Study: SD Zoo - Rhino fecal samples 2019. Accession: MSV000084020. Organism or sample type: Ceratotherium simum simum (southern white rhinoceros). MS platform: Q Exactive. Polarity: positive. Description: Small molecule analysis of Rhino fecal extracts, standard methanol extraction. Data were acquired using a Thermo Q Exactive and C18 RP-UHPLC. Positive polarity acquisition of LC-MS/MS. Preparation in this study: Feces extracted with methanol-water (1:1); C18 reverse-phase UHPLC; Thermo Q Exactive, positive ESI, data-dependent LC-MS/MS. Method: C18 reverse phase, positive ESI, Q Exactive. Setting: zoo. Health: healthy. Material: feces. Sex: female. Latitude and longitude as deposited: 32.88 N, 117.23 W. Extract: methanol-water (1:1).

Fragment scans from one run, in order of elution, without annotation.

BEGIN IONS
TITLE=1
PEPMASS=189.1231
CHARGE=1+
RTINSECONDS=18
70.0654 28
72.0809 49
84.0808 100
100.0755 38
101.0596 49
112.0755 44
116.0705 21
126.0912 36
128.0704 40
128.1067 52
129.1020 39
130.0860 71
144.1018 22
154.1223 24
170.1173 22
172.0963 20
172.1329 23
189.1212 97
END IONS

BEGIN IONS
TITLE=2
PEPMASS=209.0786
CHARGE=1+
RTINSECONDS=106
66.0593 6
84.9598 9
101.9526 6
121.9017 7
150.0912 100
168.1024 18
176.0710 18
192.1039 7
193.0974 8
194.0812 10
END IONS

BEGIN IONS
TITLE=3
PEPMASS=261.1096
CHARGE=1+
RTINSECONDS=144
74.0602 100
108.0650 7
112.0389 18
205.8154 7
261.1078 23
END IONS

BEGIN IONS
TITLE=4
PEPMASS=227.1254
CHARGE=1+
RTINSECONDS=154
73.1061 4
82.9050 4
90.9762 10
115.1174 4
199.0866 44
227.1252 100
END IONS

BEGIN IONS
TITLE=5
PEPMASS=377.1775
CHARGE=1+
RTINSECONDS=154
54.9039 5
55.0384 5
70.0406 6
160.0962 11
319.1722 20
377.1783 100
END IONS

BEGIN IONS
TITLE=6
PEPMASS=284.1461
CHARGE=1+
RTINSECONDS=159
90.8901 5
95.0493 6
193.7720 5
225.0554 11
239.1254 6
266.1397 6
279.8883 5
284.1468 100
END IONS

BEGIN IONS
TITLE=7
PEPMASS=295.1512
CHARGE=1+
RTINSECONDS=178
75.9328 4
84.0807 5
121.0284 8
135.8996 5
237.1089 8
253.0866 32
254.0892 6
259.1439 10
277.0841 5
277.1523 5
295.1514 100
END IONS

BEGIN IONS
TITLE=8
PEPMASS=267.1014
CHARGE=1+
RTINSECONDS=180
107.0490 48
119.0495 5
123.0434 7
131.0489 5
145.0644 22
162.9209 4
173.0591 9
179.0859 11
197.0953 6
203.0849 5
207.0808 27
210.0672 7
221.0960 30
225.0908 92
226.0942 8
239.1064 13
249.0905 36
267.0991 100
END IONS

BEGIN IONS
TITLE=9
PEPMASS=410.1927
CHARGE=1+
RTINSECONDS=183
83.0545 3
114.0529 3
157.0459 3
177.0547 4
266.1117 4
410.1928 100
END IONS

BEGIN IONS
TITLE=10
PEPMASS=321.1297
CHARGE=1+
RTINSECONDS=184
60.0850 5
60.8932 4
68.9883 5
101.0852 5
120.1292 6
210.2011 6
299.1156 9
303.1290 6
303.1600 7
321.1308 100
END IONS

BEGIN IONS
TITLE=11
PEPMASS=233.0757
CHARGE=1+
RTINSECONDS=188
64.9614 4
81.0701 4
91.1023 5
93.0697 6
95.0858 6
117.0693 5
118.9008 5
131.0858 6
159.1166 7
173.1323 8
215.0652 17
223.0907 9
233.0762 100
END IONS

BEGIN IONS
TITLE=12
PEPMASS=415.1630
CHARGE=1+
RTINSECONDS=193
227.0587 29
245.0694 100
246.0728 6
263.0800 54
415.1634 27
END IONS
